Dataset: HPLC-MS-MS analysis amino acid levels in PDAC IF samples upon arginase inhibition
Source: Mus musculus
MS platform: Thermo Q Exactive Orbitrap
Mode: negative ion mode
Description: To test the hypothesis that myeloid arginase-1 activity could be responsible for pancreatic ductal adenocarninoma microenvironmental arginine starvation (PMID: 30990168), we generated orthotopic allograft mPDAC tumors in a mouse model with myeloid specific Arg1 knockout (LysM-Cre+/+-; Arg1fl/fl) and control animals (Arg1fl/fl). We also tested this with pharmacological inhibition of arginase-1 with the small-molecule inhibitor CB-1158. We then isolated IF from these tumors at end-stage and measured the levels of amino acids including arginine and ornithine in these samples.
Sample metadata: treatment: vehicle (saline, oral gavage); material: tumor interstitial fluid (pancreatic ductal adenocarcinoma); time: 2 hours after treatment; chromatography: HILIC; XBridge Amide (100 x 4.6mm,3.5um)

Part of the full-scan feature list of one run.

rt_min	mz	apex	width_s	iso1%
5.27	168.858	6.4e4	7	-
5.27	138.020	6.3e4	35	-
5.27	235.974	6.2e4	12	-
5.27	256.767	5.8e4	6	-
5.27	260.762	5.7e4	6	-
5.27	191.108	5.6e4	32	-
5.27	240.793	4.7e4	6	-
5.27	143.035	4.5e4	20	-
5.27	168.914	4.5e4	7	-
5.27	334.694	4.4e4	6	-
5.27	171.027	4.2e4	7	-
5.27	383.003	4.2e4	12	-
5.27	171.874	4.1e4	29	-
5.27	164.840	4.1e4	9	-
5.27	236.953	3.8e4	31	-
5.27	300.749	3.7e4	6	-
5.27	306.854	3.4e4	6	-
5.27	244.787	3.3e4	6	-
5.27	103.004	3.0e4	6	-
5.27	140.955	2.6e4	28	-
5.29	179.038	7.0e5	15	5
5.29	393.278	5.7e5	10	23
5.29	135.945	5.3e5	9	-
5.29	117.929	4.5e5	9	-
5.29	173.009	4.3e5	13	-
5.29	99.009	4.1e5	10	-
5.29	98.025	2.8e5	22	-
5.29	85.030	2.8e5	16	-
5.29	115.004	2.6e5	20	-
5.29	172.958	2.5e5	10	-
5.29	391.978	2.0e5	7	-
5.29	271.228	1.9e5	9	-
5.29	137.941	1.8e5	7	-
5.29	114.934	1.8e5	9	-
5.29	311.169	1.7e5	9	-
5.29	325.185	1.3e5	9	-
5.29	277.007	1.1e5	6	-
5.29	279.004	9.0e4	6	-
5.29	94.981	8.8e4	10	-
5.29	393.975	7.2e4	6	-
5.29	365.247	7.0e4	20	-
5.29	196.994	6.0e4	6	-
5.29	297.154	5.5e4	6	-
5.29	83.014	4.4e4	9	-
5.29	399.007	3.3e4	18	-
5.29	96.970	2.8e4	7	-
5.29	168.030	2.7e4	12	-
5.31	177.041	3.3e5	9	-
5.31	269.212	3.2e5	9	-
5.31	151.040	2.5e5	7	-
5.31	277.158	2.1e5	6	-
5.31	293.176	1.5e5	10	-
5.31	301.052	1.5e5	7	-
5.31	152.996	1.2e5	6	-
5.31	219.051	8.1e4	6	-
5.31	94.991	6.3e4	9	-
5.31	299.259	6.2e4	9	-
5.34	369.229	7.5e5	4	-
5.34	236.078	5.0e5	6	-
5.34	181.051	4.6e5	6	-
5.34	135.076	3.7e5	4	-
5.34	208.062	3.6e5	4	-
5.34	275.142	2.8e5	7	-
5.34	335.117	2.6e5	4	-
5.34	449.151	2.3e5	4	-
5.34	267.090	1.9e5	7	-
5.34	149.024	1.9e5	6	-
5.34	143.072	1.8e5	6	-
5.34	239.997	1.6e5	9	-
5.34	497.167	1.5e5	6	-
5.34	191.056	1.5e5	10	-
5.34	315.254	1.5e5	6	-
5.34	199.134	1.4e5	8	-
5.34	313.238	1.4e5	7	-
5.34	249.126	1.4e5	6	-
5.34	227.165	1.3e5	7	-
5.34	379.250	1.1e5	7	-
5.34	277.139	1.0e5	6	-
5.34	481.187	8.9e4	7	-
5.34	167.108	8.0e4	7	-
5.34	155.108	6.9e4	10	-
5.34	145.014	6.8e4	16	-
5.34	180.067	6.5e4	6	-
5.34	170.046	6.3e4	13	-
5.34	229.181	5.5e4	6	-
5.34	154.051	4.9e4	20	-
5.36	333.111	6.7e5	7	19
5.36	253.145	5.0e5	6	-
5.36	164.035	4.8e5	7	-
5.36	211.134	4.8e5	6	-
5.36	333.207	4.2e5	7	15
5.36	335.223	3.8e5	6	-
5.36	227.033	3.3e5	7	-
5.36	101.061	3.1e5	10	-
5.36	211.059	2.8e5	9	-
5.36	183.103	2.7e5	7	-
5.36	95.025	2.5e5	7	-
5.36	141.092	2.1e5	7	-
5.36	171.078	2.1e5	6	-
5.36	283.192	2.0e5	6	-
5.36	353.234	1.9e5	9	-
5.36	205.035	1.9e5	8	-
5.36	311.223	1.8e5	8	-
5.36	483.177	1.7e5	7	-
5.36	250.166	1.5e5	6	-
5.36	163.077	1.3e5	4	-
5.36	201.150	1.1e5	9	-
5.36	315.197	1.0e5	6	-
5.36	337.239	1.0e5	7	-
5.36	227.129	9.7e4	11	-
5.36	201.113	9.5e4	9	-
5.36	359.223	9.4e4	6	-
5.36	285.207	8.9e4	6	-
5.36	126.056	8.7e4	7	-
5.36	327.218	8.5e4	6	-
5.36	209.118	7.5e4	7	-
5.36	142.999	7.5e4	6	-
5.36	127.077	7.3e4	11	-
5.36	339.254	6.8e4	4	-
5.36	238.073	6.4e4	6	-
5.36	349.202	6.3e4	10	-
5.36	309.207	5.9e4	9	-
5.36	169.087	5.8e4	10	-
5.36	363.255	5.7e4	7	-
5.36	197.118	5.0e4	7	-
5.36	347.154	4.8e4	6	-
5.36	228.205	2.7e4	97	-
5.39	186.052	4.2e5	7	-
5.39	134.061	3.6e5	7	-
5.39	183.016	2.9e5	7	-
5.39	114.020	2.2e5	9	-
5.39	140.010	1.7e5	7	-
5.39	226.145	1.6e5	7	-
5.39	209.082	1.5e5	7	-
5.39	154.026	1.2e5	7	-
5.39	193.108	1.0e5	6	-
5.39	329.234	8.1e4	9	-
5.39	327.035	6.7e4	10	-
5.39	243.009	5.2e4	8	-
5.39	162.056	4.8e4	14	-
5.39	311.061	4.3e4	10	-
5.39	197.093	3.6e4	79	-
5.41	355.224	3.3e5	10	-
5.41	201.063	2.3e5	7	-
5.41	173.118	1.6e5	11	-
5.41	283.045	8.5e4	6	-
5.41	232.062	6.4e4	9	-
5.41	135.005	5.8e4	11	-
5.41	414.214	5.8e4	7	-
5.41	239.129	3.0e4	11	-
5.43	115.077	6.7e5	13	7
5.43	487.237	1.3e5	6	-
5.43	173.021	1.1e5	7	-
5.43	255.160	8.4e4	16	-
5.43	80.965	6.5e4	7	-
5.43	202.091	5.6e4	6	-
5.43	60.020	5.4e4	10	-
5.43	349.106	3.1e4	9	-
5.46	171.103	6.0e5	14	10
5.46	79.958	2.1e5	9	-
5.46	498.290	1.8e5	10	-
5.46	136.012	1.2e5	10	-
5.46	164.986	5.6e4	7	-
5.46	160.936	5.4e4	22	-
5.46	154.037	5.2e4	9	-
5.46	113.061	3.9e4	59	-
5.46	96.970	3.8e4	25	-
5.46	214.145	2.8e4	6	-
5.48	361.181	6.6e5	7	15
5.48	225.161	5.4e5	9	11
5.48	309.029	5.1e5	9	11
5.48	121.041	1.7e5	9	-
5.48	271.166	1.6e5	10	-
5.48	288.157	1.5e5	7	-
5.48	268.167	1.3e5	10	-
5.48	237.098	9.9e4	10	-
5.48	147.012	8.9e4	10	-
5.48	153.869	7.5e4	6	-
5.48	181.062	4.7e4	7	-
5.48	367.038	4.6e4	7	-
5.48	159.939	4.2e4	36	-
5.50	359.190	3.7e5	13	21
5.50	141.011	4.7e4	11	-
5.50	222.114	4.3e4	12	-
5.50	127.113	3.3e4	7	-
5.50	117.071	3.1e4	6	-
5.50	179.072	3.1e4	7	-
5.50	152.012	3.0e4	33	-
5.50	166.023	2.7e4	20	-
5.50	293.153	2.6e4	12	-
5.50	299.006	2.5e4	13	-
5.50	236.971	2.2e4	9	-
5.53	341.209	6.5e5	9	16
5.53	254.982	4.2e5	13	-
5.53	257.176	9.4e4	29	-
5.53	183.066	9.1e4	12	-
5.53	156.998	7.0e4	6	-
5.53	321.138	3.8e4	16	-
5.53	266.161	3.8e4	6	-
5.53	174.099	2.9e4	9	-
